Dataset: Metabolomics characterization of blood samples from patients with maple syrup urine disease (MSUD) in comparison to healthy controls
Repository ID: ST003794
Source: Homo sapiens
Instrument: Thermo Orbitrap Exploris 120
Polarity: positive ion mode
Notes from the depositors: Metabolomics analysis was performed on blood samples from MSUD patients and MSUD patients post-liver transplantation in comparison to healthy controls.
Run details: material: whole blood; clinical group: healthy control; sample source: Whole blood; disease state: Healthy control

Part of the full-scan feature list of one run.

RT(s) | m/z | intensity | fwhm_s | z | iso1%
95 | 827.9227 | 6.7e6 | 1 | 3 | 142
95 | 828.4240 | 6.6e6 | 2 | - | -
95 | 621.3191 | 5.1e6 | 1 | - | -
95 | 710.3646 | 4.8e6 | 2 | - | -
95 | 209.0921 | 3.5e6 | 1 | - | -
95 | 709.6486 | 3.3e6 | 1 | 1 | 40
95 | 149.0598 | 2.8e6 | 1 | - | -
95 | 221.0920 | 2.7e6 | 2 | 1 | 11
95 | 710.5079 | 2.4e6 | 1 | - | -
95 | 195.1228 | 1.9e6 | 1 | - | -
95 | 478.1493 | 1.8e6 | 2 | 1 | 23
95 | 279.6861 | 1.0e7 | 1 | 2 | 33
95 | 181.0720 | 4.1e6 | 3 | - | -
95 | 131.0493 | 1.8e6 | 1 | - | -
95 | 450.7609 | 1.6e6 | 2 | 2 | 33
96 | 120.0809 | 5.3e7 | 2 | 1 | 9
96 | 263.1390 | 2.1e6 | 2 | 1 | 16
96 | 717.8155 | 1.8e6 | 1 | 2 | 61
96 | 445.1388 | 1.6e7 | 2 | 1 | 15
96 | 185.1284 | 4.7e6 | 1 | 1 | 9
96 | 232.1543 | 3.7e6 | 2 | 1 | 14
96 | 173.1284 | 3.4e6 | 2 | - | -
96 | 239.1489 | 2.5e6 | 1 | - | -
96 | 654.2080 | 2.1e6 | 2 | 1 | 30
96 | 392.1485 | 1.5e6 | 2 | - | -
96 | 420.1435 | 2.8e6 | 2 | - | -
96 | 100.0759 | 2.4e6 | 1 | - | -
96 | 170.0811 | 2.0e6 | 2 | - | -
96 | 206.1005 | 9.0e6 | 1 | 1 | 4
96 | 189.0739 | 6.4e6 | 1 | - | -
96 | 231.1703 | 3.2e6 | 2 | 1 | 11
96 | 90.5260 | 2.2e6 | 4 | - | -
97 | 247.1441 | 5.3e7 | 1 | 1 | 15
97 | 779.5197 | 1.3e7 | 1 | - | -
97 | 779.7017 | 1.1e7 | 1 | - | -
97 | 857.4711 | 8.7e6 | 1 | - | -
97 | 857.3709 | 7.4e6 | 2 | - | -
97 | 857.2709 | 5.6e6 | 1 | 2 | 60
97 | 659.6712 | 5.3e6 | 2 | - | -
97 | 952.5224 | 4.9e6 | 1 | - | -
